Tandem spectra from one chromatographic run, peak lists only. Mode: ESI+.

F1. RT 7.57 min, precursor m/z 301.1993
masses = np.array([119.089, 133.100, 145.102, 159.124, 161.131, 183.093, 186.068, 189.162, 200.069, 215.136, 235.138, 253.131, 255.206, 257.185, 259.128, 259.167, 267.173, 267.209, 280.234, 299.349])
heights = np.array([645, 569, 455, 531, 519, 569, 531, 519, 455, 531, 607, 759, 531, 999, 468, 443, 645, 455, 519, 556])

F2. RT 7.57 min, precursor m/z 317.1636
masses = np.array([94.063, 97.063, 97.964, 109.100, 116.021, 120.084, 122.077, 124.124, 127.081, 135.080, 160.984, 164.986, 181.117, 185.062, 194.063, 201.030, 209.055, 209.087, 209.156, 227.102, 234.065, 279.129, 279.234, 280.227, 285.082, 305.152, 315.193, 315.226])
heights = np.array([470, 541, 541, 987, 505, 588, 776, 658, 494, 611, 482, 541, 529, 494, 635, 552, 494, 529, 517, 552, 552, 482, 999, 482, 564, 635, 764, 823])

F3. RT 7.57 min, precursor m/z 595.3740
masses = np.array([113.058, 137.100, 146.070, 177.132, 196.106, 209.043, 223.063, 225.121, 301.205, 316.956, 317.044, 317.178, 318.183, 319.711, 321.175, 321.236, 323.204, 327.026, 335.189, 336.196, 360.118, 498.902, 509.156, 525.301, 528.782, 581.452, 593.387, 595.381])
heights = np.array([41, 41, 42, 49, 44, 45, 45, 49, 41, 44, 42, 999, 343, 56, 65, 135, 42, 49, 279, 92, 42, 56, 49, 48, 44, 74, 45, 124])

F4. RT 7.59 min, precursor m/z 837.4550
masses = np.array([124.113, 185.051, 239.137, 257.150, 301.092, 355.135, 356.222, 415.156, 427.225, 437.334, 455.282, 456.286, 466.218, 483.246, 537.251, 538.280, 557.401, 567.276, 579.373, 580.298, 597.298, 636.378, 709.388, 731.406, 749.410, 752.930, 802.488, 835.483])
heights = np.array([95, 95, 231, 210, 99, 122, 336, 99, 105, 101, 999, 204, 109, 103, 122, 97, 109, 126, 99, 113, 139, 132, 191, 126, 277, 122, 117, 569])

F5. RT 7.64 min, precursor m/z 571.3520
masses = np.array([117.089, 178.140, 181.085, 232.136, 234.123, 273.156, 294.166, 302.187, 319.100, 323.197, 338.125, 352.126, 361.228, 362.100, 369.274, 392.183, 401.248, 411.406, 419.262, 431.733, 433.741, 439.731, 504.957, 508.066, 553.447, 569.314, 569.393, 569.837])
heights = np.array([531, 670, 627, 489, 510, 521, 489, 510, 489, 999, 595, 457, 457, 542, 468, 478, 468, 478, 478, 468, 478, 585, 478, 564, 489, 680, 744, 521])

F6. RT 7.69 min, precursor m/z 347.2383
masses = np.array([111.122, 121.037, 142.014, 143.074, 145.049, 148.005, 156.987, 159.089, 179.151, 181.157, 184.992, 228.969, 257.149, 267.177, 268.176, 303.198, 303.233, 304.301, 305.180, 312.096, 313.099, 313.211, 314.664, 327.232, 332.259, 344.216, 345.190, 345.240])
heights = np.array([141, 165, 158, 141, 137, 137, 134, 190, 151, 165, 141, 123, 127, 200, 225, 197, 158, 134, 155, 148, 134, 127, 155, 148, 162, 137, 186, 999])

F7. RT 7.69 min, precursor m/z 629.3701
masses = np.array([113.020, 131.088, 145.099, 173.129, 185.044, 197.124, 201.039, 201.155, 203.053, 205.060, 236.147, 242.080, 249.148, 279.102, 305.169, 313.134, 319.224, 361.218, 372.270, 409.356, 410.346, 513.184, 570.654, 584.395, 589.008, 611.399, 612.398, 613.380])
heights = np.array([91, 93, 77, 77, 88, 81, 149, 93, 999, 84, 128, 95, 77, 91, 111, 79, 79, 88, 100, 143, 97, 125, 83, 79, 91, 471, 257, 81])

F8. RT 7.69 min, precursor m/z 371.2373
masses = np.array([66.031, 120.069, 131.088, 171.145, 173.124, 176.122, 199.141, 199.996, 206.099, 232.039, 273.041, 286.169, 307.259, 354.367, 368.177, 368.418, 369.237, 369.300])
heights = np.array([599, 500, 685, 542, 557, 671, 671, 542, 714, 643, 528, 542, 514, 685, 614, 599, 999, 557])

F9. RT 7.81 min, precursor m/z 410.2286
masses = np.array([95.090, 112.022, 116.996, 118.079, 121.107, 126.040, 129.002, 137.135, 164.062, 167.102, 235.129, 236.104, 241.121, 271.229, 273.140, 284.177, 286.155, 301.177, 313.175, 323.194, 334.279, 365.207, 367.219, 387.154, 391.178, 400.806, 408.283, 408.371])
heights = np.array([666, 644, 544, 655, 500, 533, 522, 633, 577, 544, 533, 599, 633, 555, 577, 511, 566, 999, 711, 588, 522, 544, 555, 566, 533, 566, 588, 511])

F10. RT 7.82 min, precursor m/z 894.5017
masses = np.array([158.116, 184.074, 185.076, 187.071, 196.072, 226.946, 261.147, 273.183, 304.030, 326.138, 345.177, 357.223, 430.221, 443.855, 448.316, 455.305, 481.209, 508.232, 540.262, 559.795, 750.496, 790.372, 803.090, 860.515, 872.007, 876.597, 878.560, 892.513])
heights = np.array([112, 999, 129, 93, 119, 178, 110, 110, 98, 91, 108, 98, 127, 106, 89, 178, 108, 91, 91, 89, 102, 91, 123, 95, 91, 112, 121, 191])

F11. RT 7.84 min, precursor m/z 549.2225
masses = np.array([105.074, 120.082, 150.947, 217.052, 278.189, 351.219, 403.236, 407.226, 413.742, 421.236, 433.202, 434.216, 447.214, 448.220, 448.285, 462.204, 469.231, 476.252, 479.225, 493.258, 516.317, 517.996, 521.252, 522.260, 523.256, 531.247, 532.264, 546.353])
heights = np.array([241, 228, 237, 204, 246, 204, 204, 232, 246, 557, 460, 255, 214, 297, 214, 576, 223, 288, 246, 325, 260, 214, 999, 255, 288, 223, 232, 251])

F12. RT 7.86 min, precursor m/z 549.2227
masses = np.array([186.109, 253.074, 330.201, 335.670, 387.252, 391.182, 400.169, 417.203, 421.234, 422.247, 433.206, 434.210, 435.202, 447.215, 448.214, 461.194, 462.239, 466.945, 471.078, 475.221, 492.210, 493.256, 494.264, 503.248, 504.255, 521.253, 522.258, 546.403])
heights = np.array([149, 132, 138, 164, 126, 149, 129, 132, 267, 132, 548, 228, 149, 354, 179, 410, 193, 129, 161, 155, 161, 310, 129, 205, 164, 999, 334, 132])

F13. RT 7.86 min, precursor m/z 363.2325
masses = np.array([126.042, 135.079, 175.146, 181.079, 199.071, 207.103, 219.109, 226.951, 233.151, 234.159, 235.131, 235.161, 247.100, 249.149, 251.162, 259.115, 263.165, 266.147, 274.189, 275.162, 276.167, 277.178, 279.176, 307.866, 315.190, 345.236, 346.247, 361.230])
heights = np.array([39, 96, 39, 41, 39, 57, 41, 76, 92, 999, 133, 122, 45, 101, 46, 49, 76, 52, 53, 508, 144, 45, 48, 40, 42, 165, 66, 279])

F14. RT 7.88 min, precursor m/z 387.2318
masses = np.array([105.031, 135.041, 153.094, 178.095, 179.076, 181.079, 189.047, 217.123, 218.124, 237.080, 248.178, 256.218, 258.158, 259.159, 265.964, 269.148, 285.687, 287.166, 299.162, 300.161, 301.176, 302.178, 307.266, 317.165, 369.243, 371.256, 372.257, 385.237])
heights = np.array([98, 102, 96, 123, 108, 100, 96, 267, 144, 94, 121, 100, 494, 156, 106, 96, 119, 94, 392, 225, 181, 108, 111, 159, 261, 999, 240, 165])

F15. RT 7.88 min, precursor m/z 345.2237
masses = np.array([91.057, 97.065, 117.067, 125.130, 128.065, 129.065, 134.085, 153.128, 159.121, 169.052, 169.103, 175.115, 185.100, 187.109, 187.147, 199.113, 222.121, 233.156, 235.178, 239.190, 251.206, 255.212, 278.219, 301.223, 302.190, 327.023, 329.253, 343.225])
heights = np.array([170, 177, 326, 149, 184, 146, 156, 146, 153, 156, 246, 194, 156, 153, 149, 156, 180, 153, 180, 156, 163, 184, 149, 222, 184, 177, 163, 999])

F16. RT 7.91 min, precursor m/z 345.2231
masses = np.array([105.070, 107.048, 121.100, 131.088, 139.039, 145.102, 146.118, 155.038, 157.121, 178.158, 203.143, 213.013, 213.129, 224.140, 242.048, 245.152, 247.169, 248.176, 249.147, 260.180, 265.202, 280.170, 283.208, 342.744, 342.799, 342.895, 343.185, 343.222])
heights = np.array([370, 322, 266, 440, 308, 272, 272, 314, 384, 322, 308, 328, 280, 349, 286, 286, 789, 545, 280, 391, 272, 314, 398, 377, 349, 280, 999, 741])

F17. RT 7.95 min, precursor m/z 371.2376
masses = np.array([97.100, 120.080, 141.081, 149.041, 149.097, 175.154, 175.958, 183.124, 187.109, 229.183, 231.733, 251.105, 261.163, 265.199, 285.089, 285.227, 288.919, 294.210, 295.023, 311.191, 333.221, 333.246, 335.193, 343.194, 350.259, 351.167, 359.231, 369.240])
heights = np.array([136, 130, 169, 172, 165, 169, 169, 152, 140, 149, 143, 149, 146, 146, 172, 152, 140, 146, 152, 143, 169, 162, 133, 143, 146, 159, 143, 999])

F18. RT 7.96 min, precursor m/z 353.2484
masses = np.array([81.027, 106.859, 129.068, 133.066, 133.100, 139.121, 148.029, 152.103, 187.144, 193.118, 194.126, 214.917, 216.132, 235.126, 237.145, 239.147, 249.154, 249.223, 260.132, 269.103, 281.221, 281.689, 296.197, 305.253, 307.203, 326.134, 351.182, 351.250])
heights = np.array([590, 554, 554, 554, 530, 554, 602, 747, 458, 530, 470, 482, 518, 686, 433, 542, 494, 542, 530, 433, 445, 554, 482, 482, 470, 482, 951, 999])

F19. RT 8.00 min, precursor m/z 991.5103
masses = np.array([187.049, 347.096, 376.170, 405.132, 615.359, 632.269, 642.322, 656.324, 681.340, 753.367, 767.385, 795.408, 809.407, 809.457, 814.317, 818.947, 830.503, 866.461, 905.476, 906.472, 923.510, 925.519, 945.525, 946.509, 968.071, 973.539, 987.619, 988.332])
heights = np.array([356, 370, 335, 410, 404, 383, 335, 342, 479, 520, 431, 410, 390, 541, 404, 370, 424, 417, 445, 479, 342, 458, 999, 479, 349, 903, 335, 335])

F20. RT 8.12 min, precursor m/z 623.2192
masses = np.array([109.063, 158.958, 299.029, 343.186, 349.210, 385.159, 433.239, 460.767, 470.267, 475.231, 477.224, 478.234, 478.349, 485.187, 490.204, 491.201, 492.209, 501.227, 517.778, 519.255, 521.253, 524.241, 536.242, 537.246, 550.219, 552.272, 563.230, 621.372])
heights = np.array([146, 143, 176, 153, 267, 143, 228, 195, 166, 208, 231, 397, 179, 277, 153, 631, 543, 176, 143, 150, 146, 264, 999, 833, 221, 394, 325, 280])

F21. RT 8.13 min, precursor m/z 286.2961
masses = np.array([91.862, 105.070, 111.120, 119.080, 131.085, 157.101, 171.113, 178.161, 189.161, 201.140, 205.199, 215.176, 243.230, 254.218, 268.296, 269.243, 270.236, 284.239, 284.325])
heights = np.array([412, 321, 412, 431, 366, 330, 321, 284, 348, 477, 339, 366, 999, 394, 412, 412, 330, 394, 449])

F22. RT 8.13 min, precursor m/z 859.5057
masses = np.array([180.071, 183.116, 184.072, 226.955, 229.158, 231.107, 239.141, 240.141, 257.148, 314.127, 328.224, 356.216, 357.224, 450.314, 455.285, 456.297, 477.260, 480.366, 485.178, 495.300, 536.862, 609.431, 632.399, 670.348, 732.980, 744.977, 777.365, 856.569])
heights = np.array([104, 123, 377, 159, 241, 188, 733, 143, 445, 116, 150, 629, 241, 109, 999, 250, 363, 116, 145, 157, 109, 107, 127, 104, 114, 114, 127, 232])

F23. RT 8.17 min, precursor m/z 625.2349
masses = np.array([421.239, 451.211, 452.218, 465.228, 466.238, 467.236, 476.254, 477.259, 491.208, 492.213, 492.254, 493.258, 494.262, 503.246, 521.260, 522.261, 523.237, 536.239, 538.257, 539.255, 547.239, 548.233, 565.249, 566.244, 567.254, 582.279, 607.258, 623.249])
heights = np.array([222, 999, 265, 452, 775, 194, 178, 208, 137, 273, 162, 373, 220, 426, 272, 200, 357, 188, 636, 345, 212, 180, 590, 200, 176, 153, 153, 242])

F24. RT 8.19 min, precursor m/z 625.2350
masses = np.array([264.134, 451.213, 452.217, 465.228, 466.236, 467.235, 475.208, 477.265, 479.243, 492.218, 493.259, 494.263, 503.248, 521.254, 522.257, 523.234, 526.257, 537.250, 538.259, 539.260, 547.232, 565.246, 566.248, 579.259, 581.281, 582.280, 607.247, 608.261])
heights = np.array([104, 584, 170, 579, 530, 210, 147, 115, 104, 153, 478, 156, 232, 498, 252, 388, 213, 326, 999, 209, 191, 550, 350, 140, 135, 100, 157, 111])

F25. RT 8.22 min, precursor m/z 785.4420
masses = np.array([107.087, 141.072, 151.076, 183.069, 184.081, 186.970, 201.163, 233.189, 241.065, 317.207, 336.221, 338.213, 343.220, 377.264, 387.208, 391.142, 392.080, 431.196, 491.262, 492.264, 508.451, 535.286, 535.379, 537.287, 578.253, 623.436, 627.460, 762.434])
heights = np.array([189, 255, 218, 284, 243, 222, 218, 193, 185, 238, 177, 193, 230, 177, 222, 210, 177, 312, 999, 185, 177, 378, 197, 337, 202, 197, 312, 189])

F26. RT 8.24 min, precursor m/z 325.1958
masses = np.array([104.864, 105.075, 125.094, 126.134, 133.108, 151.111, 157.102, 161.125, 163.077, 177.128, 189.167, 199.138, 215.185, 239.150, 245.157, 248.733, 265.151, 277.217, 278.220, 282.715, 285.274, 287.311, 305.232, 310.308, 313.680, 319.193, 323.257, 323.652])
heights = np.array([186, 190, 171, 186, 205, 293, 205, 182, 159, 220, 171, 175, 182, 167, 312, 197, 197, 999, 391, 182, 159, 171, 201, 167, 213, 251, 243, 197])

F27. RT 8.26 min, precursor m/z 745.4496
masses = np.array([107.083, 119.084, 121.103, 133.099, 149.132, 171.061, 186.138, 213.167, 231.177, 283.198, 307.226, 333.242, 347.269, 349.274, 351.256, 375.252, 435.189, 459.312, 555.410, 565.434, 583.435, 584.437, 585.450, 587.460, 692.438, 698.784, 728.486, 733.679])
heights = np.array([74, 111, 76, 73, 102, 73, 83, 84, 132, 122, 499, 91, 80, 74, 81, 78, 83, 76, 74, 104, 999, 543, 191, 88, 104, 78, 97, 78])

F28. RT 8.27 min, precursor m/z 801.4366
masses = np.array([184.072, 252.166, 301.087, 315.109, 373.106, 385.186, 387.130, 441.193, 457.207, 469.272, 491.264, 521.232, 523.233, 543.408, 550.270, 551.283, 563.272, 564.280, 605.330, 615.417, 633.360, 634.367, 663.367, 676.410, 716.402, 783.477, 784.482, 797.566])
heights = np.array([349, 237, 999, 458, 320, 383, 237, 420, 308, 337, 745, 279, 250, 312, 329, 562, 466, 270, 495, 237, 429, 400, 487, 320, 250, 258, 270, 250])

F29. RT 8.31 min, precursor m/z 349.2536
masses = np.array([91.054, 91.881, 107.087, 119.087, 132.961, 141.038, 144.956, 148.126, 155.110, 161.132, 170.117, 195.966, 203.178, 205.160, 215.179, 217.166, 235.086, 241.192, 243.165, 259.208, 273.219, 302.221, 303.227, 304.253, 329.243, 331.264, 332.266, 347.255])
heights = np.array([378, 446, 514, 766, 475, 378, 398, 407, 524, 495, 524, 427, 475, 407, 388, 592, 524, 456, 456, 417, 398, 533, 999, 524, 427, 776, 427, 990])

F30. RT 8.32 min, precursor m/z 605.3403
masses = np.array([95.053, 124.987, 125.097, 127.039, 173.092, 213.123, 229.116, 277.175, 312.264, 321.236, 349.271, 413.236, 433.248, 460.220, 475.218, 476.215, 476.267, 485.231, 487.214, 503.236, 531.239, 550.259, 553.330, 559.229, 585.102, 589.781, 591.254, 603.404])
heights = np.array([266, 272, 304, 272, 304, 468, 266, 278, 284, 316, 468, 310, 278, 316, 367, 797, 316, 689, 443, 449, 961, 734, 354, 443, 291, 291, 999, 676])

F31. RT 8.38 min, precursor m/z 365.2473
masses = np.array([136.907, 149.095, 165.091, 193.121, 195.101, 203.121, 222.161, 226.953, 229.105, 235.131, 235.166, 263.160, 275.159, 295.116, 299.193, 303.236, 305.250, 307.228, 308.198, 315.102, 324.114, 331.270, 333.115, 346.246, 347.257, 350.291, 352.675, 363.251])
heights = np.array([130, 296, 161, 187, 132, 158, 187, 119, 138, 311, 200, 999, 275, 122, 343, 153, 119, 125, 138, 122, 130, 125, 143, 223, 387, 122, 140, 228])

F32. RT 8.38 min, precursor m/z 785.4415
masses = np.array([183.067, 184.076, 233.153, 243.087, 259.045, 275.041, 289.184, 303.108, 305.215, 309.237, 313.042, 334.213, 335.231, 387.244, 389.291, 390.285, 437.180, 469.296, 470.314, 491.254, 507.260, 508.266, 519.292, 520.297, 581.392, 600.462, 628.462, 750.546])
heights = np.array([313, 889, 288, 276, 331, 270, 282, 337, 307, 276, 319, 282, 374, 294, 343, 270, 282, 270, 270, 405, 999, 454, 423, 331, 264, 276, 294, 325])

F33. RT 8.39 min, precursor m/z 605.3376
masses = np.array([421.238, 463.256, 475.215, 476.221, 477.227, 485.234, 486.202, 487.249, 489.227, 497.234, 503.240, 504.249, 515.244, 516.247, 521.246, 522.264, 531.239, 532.253, 534.230, 541.223, 544.203, 549.248, 550.260, 559.232, 563.260, 577.240, 591.255, 603.405])
heights = np.array([147, 143, 147, 263, 370, 416, 123, 123, 265, 133, 324, 185, 225, 161, 344, 121, 999, 251, 157, 183, 133, 420, 776, 561, 125, 153, 583, 372])

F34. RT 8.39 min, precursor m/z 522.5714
masses = np.array([132.984, 163.079, 173.153, 185.127, 221.114, 226.084, 249.151, 261.099, 269.080, 270.315, 318.219, 368.116, 389.417, 456.877, 463.314, 465.226, 479.172, 481.343, 501.337, 520.571])
heights = np.array([936, 833, 895, 812, 978, 812, 791, 854, 770, 791, 936, 999, 770, 749, 895, 770, 833, 500, 729, 604])

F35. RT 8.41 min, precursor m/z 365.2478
masses = np.array([86.112, 93.071, 137.058, 141.057, 149.093, 188.117, 196.094, 226.946, 234.154, 235.129, 235.174, 236.131, 251.159, 263.161, 264.165, 265.167, 275.171, 292.219, 296.909, 299.192, 324.113, 325.202, 334.168, 334.700, 345.239, 347.251, 363.201, 363.247])
heights = np.array([74, 69, 87, 105, 137, 69, 86, 74, 81, 300, 94, 153, 132, 999, 94, 82, 104, 74, 97, 239, 102, 72, 110, 71, 77, 81, 74, 84])

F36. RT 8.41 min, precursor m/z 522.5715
masses = np.array([142.075, 202.021, 239.146, 241.191, 256.274, 270.307, 271.319, 293.288, 316.041, 329.701, 334.099, 353.197, 375.224, 395.044, 436.663, 443.309, 457.240, 461.311, 463.299, 478.218, 481.333, 482.335, 482.776, 483.249, 490.310, 504.513, 520.575])
heights = np.array([687, 703, 593, 734, 593, 515, 625, 640, 625, 703, 734, 593, 609, 593, 703, 547, 562, 765, 562, 718, 468, 827, 609, 734, 749, 687, 999])

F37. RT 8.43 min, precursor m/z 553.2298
masses = np.array([147.084, 163.081, 232.138, 235.128, 242.085, 266.168, 269.232, 288.073, 290.945, 292.192, 299.121, 313.277, 315.193, 331.170, 345.949, 347.160, 380.202, 391.275, 393.289, 400.717, 409.199, 414.887, 424.895, 446.188, 480.667, 507.997, 549.356, 551.351])
heights = np.array([548, 500, 597, 548, 621, 512, 609, 706, 999, 585, 536, 500, 573, 500, 512, 500, 719, 609, 500, 646, 512, 731, 512, 524, 500, 609, 536, 792])

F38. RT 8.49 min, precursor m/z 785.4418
masses = np.array([121.072, 145.104, 165.129, 174.143, 184.073, 223.058, 224.009, 230.123, 231.169, 275.202, 315.202, 372.174, 383.091, 396.212, 440.951, 447.227, 467.271, 491.265, 492.262, 507.254, 508.264, 519.296, 533.268, 534.269, 565.371, 625.919, 670.368, 783.460])
heights = np.array([84, 134, 85, 93, 358, 87, 100, 80, 87, 103, 91, 94, 84, 89, 80, 84, 119, 237, 148, 84, 103, 126, 125, 116, 84, 85, 93, 999])

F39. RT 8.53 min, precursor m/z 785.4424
masses = np.array([139.076, 177.013, 184.074, 213.161, 214.170, 226.948, 237.166, 289.200, 307.234, 344.179, 390.282, 455.277, 491.266, 500.205, 506.237, 507.245, 508.261, 520.298, 533.274, 534.286, 590.845, 603.455, 613.120, 715.414, 715.763, 766.501, 782.427, 783.464])
heights = np.array([184, 180, 781, 184, 184, 267, 270, 177, 210, 180, 210, 199, 233, 184, 173, 999, 376, 579, 255, 180, 195, 259, 180, 173, 207, 177, 173, 984])

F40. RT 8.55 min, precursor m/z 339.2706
masses = np.array([109.111, 110.979, 157.107, 194.082, 211.167, 221.117, 221.156, 236.088, 245.083, 252.081, 273.239, 278.235, 303.302, 304.992, 319.135, 319.189, 322.068, 332.103, 335.255, 336.217, 337.103, 337.236, 337.271])
heights = np.array([328, 467, 255, 313, 292, 270, 313, 263, 263, 336, 299, 336, 255, 467, 292, 270, 285, 328, 277, 321, 999, 277, 263])

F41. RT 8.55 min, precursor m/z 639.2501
masses = np.array([184.099, 251.168, 261.083, 287.267, 347.258, 400.224, 451.207, 452.211, 459.253, 470.253, 477.266, 479.263, 491.215, 492.224, 503.247, 521.256, 523.231, 537.253, 538.253, 539.260, 540.267, 551.211, 561.245, 565.246, 596.261, 622.266, 631.289, 637.411])
heights = np.array([353, 274, 347, 286, 311, 311, 628, 481, 286, 317, 500, 286, 317, 365, 463, 353, 317, 274, 999, 341, 432, 274, 506, 682, 335, 439, 292, 390])

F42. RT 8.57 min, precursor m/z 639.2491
masses = np.array([147.082, 271.118, 337.024, 394.093, 421.234, 451.214, 466.234, 488.190, 493.266, 503.244, 504.252, 521.253, 523.236, 536.398, 538.259, 539.260, 540.252, 551.260, 561.247, 565.242, 565.342, 566.255, 580.251, 581.244, 622.273, 634.379, 636.398, 637.305])
heights = np.array([270, 250, 360, 385, 395, 310, 340, 425, 330, 415, 260, 270, 290, 275, 734, 355, 320, 345, 434, 634, 255, 275, 285, 275, 674, 310, 260, 999])

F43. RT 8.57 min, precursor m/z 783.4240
masses = np.array([88.867, 105.066, 184.073, 185.076, 267.200, 315.188, 327.970, 335.264, 337.284, 359.129, 360.164, 423.163, 452.078, 461.380, 463.340, 489.849, 491.263, 499.334, 505.239, 507.254, 519.300, 520.288, 532.313, 534.280, 604.053, 622.412, 673.502, 779.599])
heights = np.array([262, 269, 999, 282, 282, 448, 327, 269, 295, 301, 275, 307, 269, 282, 320, 288, 410, 346, 339, 359, 448, 506, 346, 352, 307, 301, 352, 295])

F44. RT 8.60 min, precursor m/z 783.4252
masses = np.array([109.032, 109.102, 167.148, 184.072, 187.143, 188.011, 226.072, 233.195, 265.147, 267.079, 268.153, 315.275, 349.241, 382.025, 457.263, 491.257, 503.321, 505.239, 506.255, 507.253, 515.886, 519.295, 520.300, 621.411, 717.089, 747.419, 769.562, 781.437])
heights = np.array([593, 335, 367, 999, 367, 406, 328, 390, 374, 429, 367, 328, 374, 343, 359, 897, 382, 694, 390, 874, 359, 632, 460, 422, 390, 343, 335, 429])

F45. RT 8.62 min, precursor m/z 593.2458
masses = np.array([249.150, 387.184, 431.181, 431.210, 432.186, 433.198, 447.206, 456.839, 459.210, 460.224, 461.230, 473.229, 477.244, 487.256, 492.244, 493.254, 504.216, 505.216, 506.232, 518.249, 533.254, 534.259, 535.259, 541.275, 565.234, 565.274, 566.277, 589.426])
heights = np.array([138, 149, 187, 204, 214, 182, 356, 149, 147, 198, 421, 212, 209, 206, 187, 182, 155, 469, 225, 166, 999, 649, 193, 147, 195, 342, 190, 166])

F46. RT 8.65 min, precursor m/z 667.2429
masses = np.array([182.104, 256.036, 357.121, 392.837, 401.730, 421.206, 466.196, 479.208, 506.185, 516.195, 524.379, 534.872, 536.268, 543.978, 548.197, 561.256, 563.264, 564.273, 565.240, 579.248, 580.271, 589.251, 590.244, 591.258, 621.270, 649.258, 650.268, 651.368])
heights = np.array([252, 243, 252, 256, 243, 345, 446, 694, 354, 283, 292, 292, 256, 234, 243, 340, 646, 354, 274, 248, 305, 548, 429, 256, 562, 999, 526, 252])

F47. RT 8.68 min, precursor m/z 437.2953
masses = np.array([117.067, 136.072, 145.075, 154.086, 159.093, 168.099, 181.054, 199.068, 207.074, 211.066, 213.085, 231.212, 270.168, 274.029, 277.157, 289.146, 298.205, 298.708, 299.212, 301.209, 302.218, 307.213, 308.212, 309.720, 322.661, 357.185, 358.002, 409.216])
heights = np.array([65, 75, 62, 138, 63, 76, 118, 67, 66, 65, 120, 63, 76, 84, 63, 113, 999, 517, 171, 138, 117, 366, 99, 71, 82, 76, 79, 68])

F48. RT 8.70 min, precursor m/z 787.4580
masses = np.array([129.072, 158.963, 184.074, 185.037, 220.937, 236.143, 241.056, 271.124, 279.209, 309.240, 361.172, 422.217, 430.919, 465.170, 491.261, 493.272, 494.261, 508.258, 519.283, 522.736, 537.306, 538.301, 579.306, 607.386, 625.439, 633.356, 784.487, 785.491])
heights = np.array([372, 472, 526, 403, 495, 488, 356, 403, 372, 519, 356, 426, 395, 511, 906, 620, 364, 495, 604, 434, 526, 635, 379, 596, 472, 387, 387, 999])

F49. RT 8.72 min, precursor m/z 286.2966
masses = np.array([145.102, 162.978, 172.109, 175.148, 189.167, 223.149, 240.232, 268.297, 284.300, 284.332])
heights = np.array([760, 731, 537, 671, 552, 582, 627, 552, 627, 999])

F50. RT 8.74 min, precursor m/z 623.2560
masses = np.array([226.951, 460.224, 476.219, 477.226, 485.231, 486.206, 489.229, 499.208, 504.247, 515.242, 521.253, 522.251, 531.239, 532.241, 533.248, 534.254, 549.249, 550.254, 551.260, 552.269, 559.234, 560.237, 561.243, 605.274, 605.367, 606.279, 606.375, 621.362])
heights = np.array([144, 183, 287, 408, 333, 277, 181, 138, 267, 231, 243, 208, 999, 420, 192, 160, 187, 427, 818, 280, 658, 379, 151, 396, 158, 160, 173, 170])

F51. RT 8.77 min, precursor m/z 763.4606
masses = np.array([97.106, 123.115, 133.102, 135.114, 145.107, 149.132, 184.075, 185.127, 195.141, 227.133, 229.146, 233.188, 279.225, 285.173, 307.228, 308.230, 413.218, 455.290, 461.323, 462.332, 487.341, 501.360, 502.367, 583.437, 584.441, 601.451, 602.446, 727.469])
heights = np.array([131, 159, 145, 204, 143, 149, 192, 131, 131, 188, 433, 147, 151, 170, 999, 151, 157, 151, 349, 133, 139, 321, 184, 309, 270, 202, 192, 135])

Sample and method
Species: Cyanobacteria
MS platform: maXis
Preparation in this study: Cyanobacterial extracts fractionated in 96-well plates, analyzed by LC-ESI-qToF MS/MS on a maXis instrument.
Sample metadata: method: LC-ESI-qToF MS/MS, maXis
Dataset: Cyanobacteria
